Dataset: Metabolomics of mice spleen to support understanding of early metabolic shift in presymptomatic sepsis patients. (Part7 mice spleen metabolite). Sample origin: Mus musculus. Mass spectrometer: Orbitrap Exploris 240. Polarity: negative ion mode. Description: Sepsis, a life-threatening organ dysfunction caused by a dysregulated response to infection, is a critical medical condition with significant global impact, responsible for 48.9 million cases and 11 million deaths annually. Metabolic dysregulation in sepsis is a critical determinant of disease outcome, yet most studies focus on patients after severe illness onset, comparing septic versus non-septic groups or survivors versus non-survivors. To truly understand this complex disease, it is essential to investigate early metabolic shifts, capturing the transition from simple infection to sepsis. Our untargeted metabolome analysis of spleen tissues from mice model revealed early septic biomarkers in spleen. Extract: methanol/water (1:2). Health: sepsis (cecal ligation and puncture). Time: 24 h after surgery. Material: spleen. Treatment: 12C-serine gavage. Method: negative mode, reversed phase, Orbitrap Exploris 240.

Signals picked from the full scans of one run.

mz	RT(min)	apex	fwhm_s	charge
205.840	5.28	9.4e4	4	-
221.843	5.28	8.8e4	12	-
249.136	5.28	6.2e4	3	-
210.950	5.28	5.0e4	37	-
125.873	5.29	3.0e5	4	-
375.969	5.29	2.6e5	3	-
385.997	5.29	2.5e5	3	-
127.870	5.29	1.8e5	4	-
377.965	5.29	1.5e5	3	-
211.918	5.29	1.0e5	12	-
387.994	5.29	6.1e4	3	-
168.836	5.29	5.5e4	5	-
199.899	5.29	4.9e4	5	-
344.183	5.30	3.7e5	3	-
233.097	5.30	3.0e5	3	-
396.026	5.30	2.5e5	3	-
331.178	5.30	2.0e5	3	1
659.302	5.30	1.8e5	3	-
357.961	5.30	1.7e5	3	-
128.878	5.30	1.3e5	8	-
321.985	5.30	1.2e5	3	-
359.958	5.30	9.7e4	3	-
556.140	5.30	9.6e4	3	-
189.858	5.30	8.2e4	17	-
407.193	5.30	6.1e4	3	-
197.890	5.30	5.9e4	5	-
153.900	5.30	5.5e4	4	-
221.093	5.30	5.1e4	3	-
342.002	5.31	4.5e5	3	-
341.013	5.31	3.9e5	3	-
315.065	5.31	3.5e5	3	-
305.036	5.31	3.4e5	3	-
361.065	5.31	2.5e5	3	-
343.010	5.31	2.2e5	3	-
314.057	5.31	2.1e5	3	-
331.109	5.31	1.4e5	3	-
460.995	5.31	1.3e5	3	-
365.135	5.31	1.2e5	3	-
304.028	5.31	1.0e5	3	-
317.065	5.31	1.0e5	3	-
283.128	5.31	1.0e5	3	-
358.067	5.31	9.8e4	3	-
349.120	5.31	8.9e4	3	-
307.033	5.31	8.8e4	4	-
348.038	5.31	8.1e4	3	-
315.168	5.31	7.4e4	4	-
368.032	5.31	6.3e4	3	-
373.040	5.31	6.1e4	3	-
216.137	5.31	6.0e4	3	-
363.011	5.31	5.4e4	3	-
450.967	5.31	5.4e4	3	-
418.022	5.31	5.4e4	3	-
356.068	5.32	1.0e5	3	-
329.133	5.32	9.4e4	3	-
213.088	5.33	2.0e5	3	-
308.102	5.33	1.1e5	3	-
386.118	5.33	8.4e4	3	-
427.990	5.33	6.8e4	3	-
332.146	5.33	5.0e4	3	-
357.214	5.34	3.8e5	3	-
444.002	5.34	3.6e5	3	1
488.999	5.34	3.2e5	3	1
373.173	5.34	2.8e5	3	1
468.942	5.34	2.6e5	3	-
478.971	5.34	2.3e5	3	-
277.083	5.34	2.1e5	3	-
469.949	5.34	1.9e5	3	-
397.061	5.34	1.7e5	3	-
470.937	5.34	1.6e5	3	-
389.168	5.34	1.6e5	3	-
485.005	5.34	1.4e5	2	-
613.136	5.34	1.2e5	3	-
484.937	5.34	1.2e5	3	-
346.162	5.34	1.2e5	3	-
471.946	5.34	1.2e5	3	-
387.189	5.34	1.1e5	3	-
459.997	5.34	1.1e5	3	-
504.994	5.34	1.0e5	2	-
290.118	5.34	9.7e4	3	-
494.965	5.34	8.4e4	3	-
381.155	5.34	8.1e4	3	-
302.135	5.34	7.1e4	4	-
504.918	5.34	6.8e4	2	-
528.953	5.34	6.6e4	3	-
388.085	5.34	6.0e4	3	-
511.989	5.34	5.6e4	3	-
486.933	5.34	5.0e4	3	-
406.123	5.36	3.3e5	3	-
392.055	5.36	1.7e5	3	-
433.973	5.36	1.4e5	3	-
460.045	5.36	1.2e5	3	-
412.064	5.36	1.1e5	3	-
316.152	5.36	9.6e4	3	-
589.932	5.36	9.3e4	3	-
774.448	5.36	8.0e4	3	2
366.167	5.36	7.6e4	3	-
394.056	5.36	6.8e4	3	-
371.267	5.36	6.8e4	3	-
131.035	5.36	6.6e4	3	-
480.967	5.36	6.6e4	3	-
382.026	5.36	6.3e4	3	-
418.992	5.36	5.4e4	3	-
521.248	5.37	4.0e5	3	-
511.219	5.37	4.0e5	3	1
589.236	5.37	3.2e5	3	-
403.097	5.37	2.6e5	3	-
538.238	5.37	2.4e5	3	-
437.053	5.37	2.3e5	3	-
532.264	5.37	1.7e5	3	-
427.024	5.37	1.4e5	3	-
780.402	5.37	1.0e5	3	-
387.225	5.37	1.0e5	3	-
416.995	5.37	1.0e5	3	-
578.270	5.37	9.2e4	3	-
391.047	5.37	6.0e4	3	-
568.241	5.37	5.7e4	3	-
302.066	5.38	4.3e5	3	-
266.089	5.38	2.3e5	3	-
301.131	5.38	2.3e5	3	-
411.012	5.38	2.2e5	3	-
304.063	5.38	1.3e5	2	-
329.085	5.38	1.1e5	2	-
563.747	5.38	8.0e4	2	-
440.263	5.38	6.4e4	3	-
400.983	5.39	2.2e5	3	-
390.954	5.39	2.1e5	3	-
364.199	5.39	1.9e5	3	-
180.973	5.39	1.8e5	9	-
177.957	5.39	1.4e5	27	-
392.951	5.39	1.3e5	3	-
138.907	5.39	8.1e4	10	-
134.048	5.39	8.1e4	5	-
571.235	5.39	7.6e4	3	-
402.980	5.39	7.5e4	3	-
308.864	5.39	5.9e4	9	-
520.237	5.39	5.9e4	2	-
437.089	5.39	5.8e4	4	-
207.919	5.39	5.1e4	9	-
136.910	5.40	2.6e5	9	-
170.871	5.40	2.0e5	9	-
128.878	5.40	1.6e5	7	-
183.848	5.40	1.5e5	9	-
515.248	5.40	1.5e5	3	-
256.955	5.40	1.3e5	9	-
326.830	5.40	1.0e5	8	-
257.914	5.40	8.6e4	9	-
182.897	5.40	8.2e4	9	-
320.886	5.40	5.9e4	12	-
338.859	5.40	5.8e4	23	-
160.842	5.41	4.3e5	10	-
283.068	5.41	4.1e5	3	-
215.869	5.41	4.0e5	5	-
125.873	5.41	3.7e5	5	-
221.947	5.41	2.9e5	26	-
217.866	5.41	2.8e5	5	-
180.900	5.41	2.5e5	9	-
126.881	5.41	2.4e5	9	-
137.899	5.41	2.2e5	8	-
127.870	5.41	2.1e5	7	-
229.874	5.41	2.0e5	9	-
239.903	5.41	1.9e5	27	-
219.845	5.41	1.5e5	8	-
211.918	5.41	1.3e5	8	-
819.428	5.41	1.3e5	3	1
197.902	5.41	1.3e5	8	-
187.861	5.41	1.2e5	9	-
207.837	5.41	1.0e5	5	-
307.856	5.41	1.0e5	28	-
205.840	5.41	9.5e4	5	-
221.842	5.41	9.1e4	7	-
238.858	5.41	8.2e4	6	-
167.928	5.41	8.1e4	8	-
123.902	5.41	7.5e4	8	-
248.887	5.41	7.4e4	9	-
231.871	5.41	7.1e4	9	-
258.916	5.41	7.1e4	9	-
197.890	5.41	7.0e4	8	-
193.877	5.41	6.8e4	9	-
92.920	5.41	6.1e4	14	-
149.887	5.41	6.0e4	8	-
681.862	5.41	5.9e4	4	2
275.880	5.41	5.6e4	5	-
163.929	5.41	5.2e4	9	-
410.042	5.42	3.1e5	3	1
470.237	5.42	1.6e5	3	-
172.868	5.42	1.3e5	9	-
365.044	5.42	8.8e4	3	-
185.845	5.42	8.7e4	9	-
189.858	5.42	8.5e4	8	-
372.139	5.42	7.2e4	3	-
355.015	5.42	5.5e4	3	-
223.902	5.42	5.3e4	9	-
389.984	5.43	4.1e5	3	1
400.013	5.43	3.5e5	3	-
226.120	5.43	2.8e5	3	-
581.270	5.43	2.1e5	3	-
459.930	5.43	1.5e5	3	1
932.460	5.43	1.4e5	3	-
469.959	5.43	1.3e5	3	-
221.093	5.43	1.3e5	3	-
